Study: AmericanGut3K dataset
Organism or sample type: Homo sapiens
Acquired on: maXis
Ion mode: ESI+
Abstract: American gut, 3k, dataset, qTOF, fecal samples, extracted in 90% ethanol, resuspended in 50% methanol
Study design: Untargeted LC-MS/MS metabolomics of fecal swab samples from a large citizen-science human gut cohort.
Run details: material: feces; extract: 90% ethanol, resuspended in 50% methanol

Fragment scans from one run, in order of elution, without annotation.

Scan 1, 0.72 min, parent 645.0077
210.986, 93; 297.146, 41; 330.946, 48; 362.890, 50; 383.108, 54; 418.954, 33; 423.146, 57; 489.822, 37; 490.521, 37; 532.489, 43; 553.339, 63; 554.815, 44; 585.024, 35; 593.920, 46; 615.299, 39; 620.029, 43; 628.937, 39; 641.475, 43; 643.134, 33; 643.261, 31; 645.003, 100

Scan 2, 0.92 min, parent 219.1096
90.054, 37; 93.916, 18; 116.039, 11; 140.078, 17; 142.088, 11; 142.987, 14; 149.037, 9; 162.074, 9; 166.088, 9; 174.097, 18; 176.935, 9; 184.099, 11; 194.951, 17; 201.121, 9; 202.109, 35; 203.113, 11; 217.103, 100; 219.108, 75

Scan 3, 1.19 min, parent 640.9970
220.887, 66; 226.953, 44; 242.918, 74; 246.920, 72; 280.955, 64; 287.951, 58; 294.105, 100; 425.018, 40; 435.975, 48; 456.743, 48; 466.997, 50; 469.396, 48; 507.709, 42; 515.894, 44; 544.027, 40; 547.477, 60; 550.903, 54; 562.008, 60; 574.795, 56; 576.835, 54; 601.460, 54; 602.012, 50

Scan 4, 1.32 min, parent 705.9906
84.905, 5; 175.044, 8; 183.109, 6; 254.225, 6; 310.938, 5; 358.956, 6; 395.927, 8; 414.092, 7; 459.994, 5; 483.059, 7; 515.949, 7; 537.530, 10; 551.847, 6; 582.014, 6; 594.027, 5; 619.671, 6; 623.918, 8; 643.710, 5; 644.003, 100; 644.729, 6; 677.999, 7; 685.984, 9

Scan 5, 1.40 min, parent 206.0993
89.059, 5; 110.108, 8; 115.052, 7; 118.067, 13; 119.066, 8; 142.067, 15; 143.074, 23; 146.060, 100; 147.063, 10; 158.080, 10; 168.953, 13; 170.062, 7; 181.027, 7; 184.975, 7; 188.069, 91; 189.077, 22; 206.103, 10

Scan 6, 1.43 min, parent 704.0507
336.877, 6; 353.777, 11; 358.859, 9; 370.176, 12; 423.057, 9; 455.994, 8; 464.882, 7; 467.063, 6; 482.103, 9; 514.862, 6; 515.051, 9; 516.077, 8; 520.968, 8; 527.754, 10; 539.640, 7; 541.134, 7; 597.538, 6; 615.070, 6; 644.016, 100; 646.040, 6; 685.972, 8; 701.180, 7

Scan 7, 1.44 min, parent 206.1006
116.055, 5; 118.067, 21; 143.075, 8; 144.080, 4; 146.061, 43; 159.093, 6; 163.010, 4; 170.063, 3; 188.070, 100; 189.073, 12; 196.992, 3; 206.098, 3

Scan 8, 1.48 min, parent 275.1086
84.959, 8; 152.947, 9; 180.948, 6; 204.926, 6; 210.911, 6; 228.173, 5; 231.082, 9; 231.222, 8; 247.016, 10; 259.122, 13; 268.960, 12; 275.110, 100

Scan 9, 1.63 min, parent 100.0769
88.007, 6; 89.072, 9; 95.006, 12; 97.027, 9; 100.075, 100

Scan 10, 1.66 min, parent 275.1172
130.126, 64; 155.063, 100; 171.140, 55; 183.043, 59; 192.994, 80; 199.093, 48; 225.070, 50; 231.065, 61; 232.929, 45; 234.901, 75; 268.900, 59

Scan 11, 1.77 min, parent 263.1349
149.038, 3; 155.016, 3; 207.123, 4; 220.964, 2; 224.999, 3; 246.114, 2; 256.953, 2; 261.130, 100; 261.186, 3; 263.139, 41

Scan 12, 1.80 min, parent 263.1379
261.130, 100; 263.135, 29

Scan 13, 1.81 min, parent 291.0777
133.017, 7; 165.049, 12; 177.038, 10; 187.146, 7; 201.046, 8; 207.045, 5; 214.128, 9; 215.030, 8; 217.877, 8; 218.844, 7; 221.070, 7; 231.083, 12; 233.048, 9; 239.088, 11; 264.069, 11; 265.094, 11; 267.087, 7; 285.141, 7; 289.088, 100; 289.130, 14; 289.159, 5; 291.082, 71

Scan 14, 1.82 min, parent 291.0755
84.961, 6; 133.017, 4; 151.150, 6; 160.037, 3; 163.028, 5; 177.049, 3; 178.048, 6; 181.133, 4; 192.000, 3; 194.105, 4; 197.101, 8; 199.942, 4; 207.060, 5; 208.053, 6; 209.049, 4; 221.072, 14; 231.083, 12; 245.039, 12; 248.093, 5; 260.075, 5; 265.046, 4; 289.089, 100

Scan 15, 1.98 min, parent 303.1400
88.039, 6; 144.040, 4; 157.100, 8; 158.115, 6; 166.912, 4; 184.862, 6; 189.093, 9; 190.003, 5; 200.916, 4; 215.089, 7; 215.174, 5; 220.903, 6; 255.146, 5; 266.922, 14; 271.092, 5; 278.853, 4; 290.067, 8; 298.897, 5; 301.168, 5; 303.141, 100

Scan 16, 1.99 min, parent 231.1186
186.097, 75; 194.150, 84; 210.960, 100

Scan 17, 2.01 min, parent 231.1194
87.044, 6; 141.050, 8; 149.073, 6; 156.905, 7; 184.202, 9; 193.197, 4; 216.958, 7; 216.989, 6; 222.045, 7; 231.119, 100

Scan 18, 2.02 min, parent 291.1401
85.100, 7; 109.100, 12; 123.078, 12; 151.069, 6; 200.054, 6; 221.064, 14; 237.151, 8; 243.050, 8; 244.022, 7; 252.045, 10; 255.913, 8; 259.116, 13; 265.095, 9; 269.034, 9; 270.027, 14; 272.186, 7; 291.139, 100

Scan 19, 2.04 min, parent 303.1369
90.061, 9; 159.123, 9; 171.117, 9; 200.971, 10; 214.914, 7; 220.993, 11; 231.136, 9; 237.016, 9; 239.124, 10; 245.016, 5; 292.884, 8; 299.044, 5; 303.138, 100

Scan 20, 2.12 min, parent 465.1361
112.049, 8; 225.000, 6; 225.144, 5; 227.206, 9; 229.094, 6; 271.054, 8; 281.105, 7; 291.264, 8; 291.995, 7; 306.129, 5; 311.219, 6; 332.855, 6; 356.911, 8; 393.944, 10; 403.098, 6; 412.777, 10; 412.901, 9; 417.042, 7; 426.147, 5; 463.154, 8; 463.232, 10; 465.138, 100

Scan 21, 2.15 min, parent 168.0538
81.944, 4; 84.961, 13; 100.990, 8; 108.034, 9; 116.965, 5; 117.041, 20; 117.068, 4; 125.986, 4; 126.041, 6; 126.969, 3; 139.048, 6; 139.978, 2; 143.996, 7; 145.020, 6; 148.056, 16; 155.045, 10; 168.055, 100

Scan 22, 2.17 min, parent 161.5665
95.029, 12; 100.028, 12; 100.991, 16; 105.035, 10; 115.053, 9; 117.036, 14; 119.007, 16; 120.009, 9; 125.098, 7; 126.043, 97; 134.141, 7; 137.013, 15; 139.053, 100; 140.857, 9; 144.023, 11; 145.015, 29; 148.056, 43

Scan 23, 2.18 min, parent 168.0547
84.961, 20; 100.034, 3; 104.030, 3; 109.065, 3; 113.036, 4; 114.970, 3; 117.038, 10; 124.099, 3; 126.043, 13; 126.973, 3; 127.046, 4; 133.035, 4; 135.867, 3; 139.051, 19; 143.997, 7; 145.066, 3; 145.961, 3; 146.045, 5; 151.076, 3; 162.006, 8; 163.027, 4; 168.054, 100

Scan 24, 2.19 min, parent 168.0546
84.961, 17; 87.945, 2; 91.026, 2; 102.969, 3; 114.968, 2; 115.003, 2; 123.046, 2; 125.988, 7; 126.045, 11; 128.055, 2; 139.052, 22; 143.996, 2; 144.987, 3; 146.036, 3; 148.057, 9; 149.024, 4; 150.054, 3; 159.031, 2; 162.005, 2; 168.055, 100

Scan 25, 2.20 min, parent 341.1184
86.096, 8; 130.086, 10; 133.054, 9; 147.109, 10; 178.889, 8; 193.042, 12; 194.997, 8; 199.089, 8; 221.049, 9; 225.063, 9; 249.071, 11; 253.103, 9; 258.141, 8; 266.091, 8; 278.135, 9; 283.176, 8; 287.900, 10; 291.028, 8; 296.199, 9; 309.917, 11; 327.195, 9; 341.116, 100

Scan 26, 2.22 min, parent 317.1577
87.046, 8; 103.037, 18; 130.080, 7; 164.047, 10; 193.009, 6; 198.075, 11; 211.985, 9; 240.139, 6; 242.285, 9; 259.115, 45; 261.130, 21; 263.143, 10; 279.111, 7; 280.148, 8; 293.949, 10; 294.006, 7; 297.144, 8; 298.158, 10; 299.158, 16; 309.005, 8; 314.328, 12; 317.156, 100

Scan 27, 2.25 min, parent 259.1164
112.014, 8; 132.102, 6; 148.023, 5; 179.109, 10; 186.070, 4; 205.048, 5; 240.118, 5; 248.943, 7; 254.955, 5; 255.737, 4; 259.115, 100

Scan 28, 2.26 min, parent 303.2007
82.064, 83; 104.941, 63; 113.061, 74; 120.952, 60; 128.051, 57; 159.020, 57; 171.077, 71; 178.116, 71; 195.132, 63; 199.169, 51; 210.004, 74; 224.919, 71; 243.074, 57; 279.994, 63; 282.045, 100; 285.132, 54; 285.186, 89; 290.937, 100; 300.993, 66

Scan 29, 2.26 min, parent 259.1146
88.953, 6; 125.041, 6; 128.066, 5; 136.925, 7; 178.057, 8; 213.172, 5; 215.083, 5; 216.949, 5; 224.943, 6; 226.117, 6; 236.938, 6; 244.945, 7; 245.043, 5; 246.044, 7; 259.117, 100

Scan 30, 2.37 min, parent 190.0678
115.054, 3; 125.991, 4; 126.025, 3; 132.981, 2; 139.053, 15; 139.979, 2; 148.057, 7; 148.122, 2; 150.090, 4; 160.954, 3; 161.066, 54; 165.966, 3; 167.972, 4; 168.054, 4; 190.068, 100

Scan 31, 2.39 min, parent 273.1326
97.102, 4; 108.048, 5; 130.102, 4; 157.992, 5; 191.140, 6; 195.153, 6; 201.093, 7; 204.929, 6; 212.893, 4; 212.970, 8; 220.873, 5; 245.066, 6; 249.908, 7; 254.177, 4; 256.168, 5; 263.034, 7; 271.163, 6; 273.131, 100

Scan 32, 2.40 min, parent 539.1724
166.062, 7; 171.093, 5; 195.040, 5; 195.059, 7; 197.102, 5; 238.966, 7; 239.084, 6; 297.034, 8; 303.072, 6; 339.132, 5; 350.065, 7; 374.034, 6; 412.022, 6; 419.230, 12; 420.227, 7; 439.252, 8; 452.938, 9; 474.055, 7; 479.043, 6; 484.480, 9; 537.185, 7; 539.175, 100

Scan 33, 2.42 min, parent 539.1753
140.029, 3; 140.067, 3; 175.124, 4; 182.077, 3; 199.143, 5; 208.941, 4; 236.926, 3; 238.115, 3; 278.112, 3; 401.047, 3; 403.169, 4; 419.226, 18; 420.228, 6; 425.663, 4; 437.509, 3; 439.242, 6; 451.076, 3; 459.232, 4; 490.202, 3; 507.661, 3; 537.203, 3; 539.173, 100

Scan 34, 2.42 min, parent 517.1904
109.064, 12; 144.078, 8; 170.093, 8; 175.022, 15; 195.020, 11; 232.080, 8; 232.126, 10; 254.000, 8; 265.082, 9; 283.064, 8; 386.210, 11; 393.218, 9; 418.662, 8; 434.244, 8; 437.239, 100; 438.238, 12; 442.881, 13; 479.211, 9; 489.001, 10; 495.748, 9; 514.270, 8; 515.182, 13

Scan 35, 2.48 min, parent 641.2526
89.060, 19; 133.085, 22; 156.011, 6; 177.110, 9; 221.137, 3; 271.030, 16; 371.227, 100; 372.230, 21; 373.234, 3

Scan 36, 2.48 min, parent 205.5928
103.060, 6; 119.001, 14; 123.120, 9; 124.990, 11; 126.042, 9; 135.049, 8; 138.993, 11; 139.052, 23; 145.015, 17; 146.023, 8; 148.056, 19; 155.950, 7; 161.064, 91; 163.029, 50; 174.067, 8; 181.041, 23; 182.972, 8; 183.078, 100; 187.029, 10; 189.044, 31; 189.993, 12; 196.088, 12

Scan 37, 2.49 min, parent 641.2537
89.060, 15; 133.085, 23; 156.009, 6; 177.113, 9; 221.135, 3; 271.031, 9; 371.229, 100; 372.230, 18; 373.229, 3

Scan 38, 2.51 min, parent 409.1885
349.183, 11; 407.189, 100; 409.191, 7

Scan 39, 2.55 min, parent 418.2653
89.063, 22; 103.040, 100; 113.059, 17; 133.085, 44; 160.102, 15; 162.063, 16; 165.090, 15; 177.113, 45; 239.146, 36; 251.149, 32; 283.176, 25; 295.178, 42; 298.152, 15; 327.198, 58; 339.202, 19; 353.179, 41; 363.158, 14; 381.193, 14; 397.100, 15; 399.188, 71; 416.203, 37; 418.267, 40

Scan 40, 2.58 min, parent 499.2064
189.048, 4; 190.046, 3; 207.056, 7; 217.945, 3; 233.067, 10; 239.190, 3; 253.090, 3; 277.099, 11; 286.056, 3; 321.118, 9; 347.136, 3; 365.156, 4; 366.162, 4; 409.174, 11; 410.189, 3; 413.958, 4; 453.122, 4; 453.200, 100; 454.203, 22; 455.206, 3; 479.249, 7; 497.256, 24

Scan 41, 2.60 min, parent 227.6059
126.045, 11; 134.058, 3; 139.052, 12; 145.017, 13; 148.057, 5; 161.064, 40; 163.027, 15; 163.939, 4; 174.070, 5; 181.039, 16; 183.078, 53; 189.046, 16; 191.048, 3; 195.050, 4; 196.084, 5; 205.029, 3; 205.092, 100; 207.051, 28; 208.100, 8; 219.062, 4; 225.065, 4

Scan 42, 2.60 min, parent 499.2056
145.015, 8; 189.047, 5; 207.053, 14; 233.070, 16; 234.102, 4; 251.080, 20; 277.097, 5; 321.119, 4; 358.041, 3; 402.100, 3; 409.173, 9; 410.184, 5; 421.335, 3; 437.236, 4; 447.270, 3; 453.201, 100; 454.205, 19; 456.199, 4; 457.188, 5; 479.247, 5; 479.278, 5; 497.255, 16

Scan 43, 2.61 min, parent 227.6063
117.042, 5; 119.005, 6; 126.017, 5; 126.046, 6; 139.053, 15; 145.016, 17; 148.049, 5; 152.057, 9; 157.991, 5; 161.066, 30; 163.029, 9; 164.116, 5; 169.850, 5; 181.038, 21; 181.951, 6; 183.079, 53; 184.813, 5; 189.007, 6; 189.047, 15; 196.084, 8; 205.091, 100; 207.054, 49

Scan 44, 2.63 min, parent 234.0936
95.089, 6; 108.138, 7; 139.053, 23; 139.104, 5; 140.074, 8; 146.036, 4; 154.058, 5; 158.922, 7; 159.049, 7; 161.065, 37; 163.013, 5; 174.074, 5; 177.060, 6; 181.062, 6; 183.078, 22; 189.045, 8; 190.068, 7; 196.085, 11; 205.094, 8; 228.973, 6; 229.994, 5; 234.094, 100

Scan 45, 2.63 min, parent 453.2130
393.208, 11; 451.215, 100; 453.216, 7

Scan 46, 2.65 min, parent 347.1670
112.992, 5; 133.085, 3; 173.095, 4; 177.065, 4; 201.080, 4; 223.829, 3; 233.986, 8; 243.154, 6; 244.869, 4; 256.977, 4; 283.261, 4; 287.144, 4; 297.153, 4; 301.063, 3; 304.083, 4; 316.130, 4; 319.975, 5; 326.162, 5; 330.072, 4; 331.269, 4; 345.153, 14; 347.170, 100

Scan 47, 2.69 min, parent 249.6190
89.061, 7; 139.054, 14; 145.017, 15; 148.064, 3; 161.064, 28; 163.027, 31; 174.072, 7; 181.035, 8; 183.079, 34; 189.044, 28; 190.053, 4; 195.063, 3; 196.084, 5; 205.089, 31; 207.055, 35; 208.058, 7; 218.093, 6; 225.067, 4; 227.104, 100; 228.106, 5; 228.149, 3; 233.067, 15

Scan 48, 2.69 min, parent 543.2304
145.062, 3; 170.962, 2; 189.044, 8; 207.055, 4; 217.102, 3; 233.074, 2; 234.060, 2; 251.081, 10; 277.096, 9; 299.030, 3; 303.111, 4; 321.126, 6; 409.172, 4; 453.203, 7; 496.484, 3; 497.225, 100; 498.231, 22; 510.493, 4; 522.162, 3; 523.267, 4; 540.244, 4; 541.294, 8

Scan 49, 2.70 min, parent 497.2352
319.136, 2; 437.233, 4; 495.241, 100; 497.234, 84

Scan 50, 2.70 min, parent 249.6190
100.990, 5; 126.044, 8; 139.050, 6; 145.019, 32; 148.057, 7; 152.060, 7; 161.065, 38; 163.029, 22; 174.073, 11; 181.039, 6; 183.078, 44; 187.024, 6; 189.044, 18; 196.086, 12; 205.092, 34; 207.053, 46; 208.059, 6; 218.100, 13; 227.104, 100; 228.108, 5; 233.071, 44; 234.077, 6

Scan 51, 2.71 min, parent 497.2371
437.236, 11; 438.243, 3; 495.241, 100; 497.238, 13

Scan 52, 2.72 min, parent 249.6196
100.986, 10; 139.051, 13; 145.017, 24; 161.067, 42; 163.030, 29; 174.070, 22; 177.047, 7; 181.037, 8; 183.077, 21; 189.046, 19; 196.084, 18; 205.031, 5; 205.093, 43; 207.054, 51; 207.090, 5; 225.065, 7; 227.104, 100; 228.105, 6; 231.055, 5; 233.040, 5; 233.071, 64; 234.085, 5

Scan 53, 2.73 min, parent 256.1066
117.062, 4; 139.052, 8; 159.042, 4; 160.043, 9; 160.815, 4; 161.064, 11; 168.055, 12; 174.076, 10; 181.064, 7; 183.076, 5; 191.980, 4; 196.087, 7; 203.070, 8; 205.086, 5; 206.093, 4; 207.055, 5; 218.100, 4; 223.002, 5; 227.102, 11; 228.103, 4; 233.069, 8; 256.107, 100

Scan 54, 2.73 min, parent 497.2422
437.235, 10; 438.238, 2; 495.241, 100; 497.241, 9

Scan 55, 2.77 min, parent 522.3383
87.044, 3; 89.060, 43; 133.086, 45; 134.089, 2; 177.112, 21; 178.116, 2; 221.138, 8; 265.164, 4; 309.190, 3; 459.278, 3; 503.306, 100; 504.309, 21; 505.312, 5; 520.332, 87; 522.337, 5

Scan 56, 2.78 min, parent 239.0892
149.129, 9; 185.016, 5; 208.086, 8; 213.114, 7; 221.086, 7; 227.080, 6; 228.960, 9; 229.092, 8; 239.088, 100

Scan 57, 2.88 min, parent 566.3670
89.060, 21; 133.086, 26; 177.112, 12; 221.138, 4; 265.165, 3; 309.190, 2; 353.216, 2; 547.333, 66; 548.335, 17; 549.337, 3; 564.359, 100; 566.365, 6

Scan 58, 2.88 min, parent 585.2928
525.285, 10; 583.293, 100; 585.289, 56

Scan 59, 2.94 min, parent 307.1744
89.059, 100; 90.062, 12; 122.064, 12; 131.067, 10; 133.085, 59; 134.086, 10; 134.928, 8; 144.075, 27; 166.091, 45; 167.093, 9; 168.107, 20; 177.111, 40; 188.081, 9; 188.103, 22; 211.129, 14; 221.135, 15; 261.117, 13; 264.064, 8; 265.171, 27; 283.172, 8; 285.155, 10; 305.150, 13

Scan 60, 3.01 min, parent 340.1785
89.060, 3; 90.064, 1; 120.050, 1; 133.054, 1; 133.087, 2; 135.975, 1; 144.074, 2; 166.095, 1; 178.115, 1; 188.106, 1; 211.050, 1; 221.143, 1; 238.280, 1; 255.074, 1; 277.095, 1; 278.102, 1; 310.758, 1; 318.159, 1; 337.664, 1; 338.172, 4; 338.674, 1; 340.179, 100
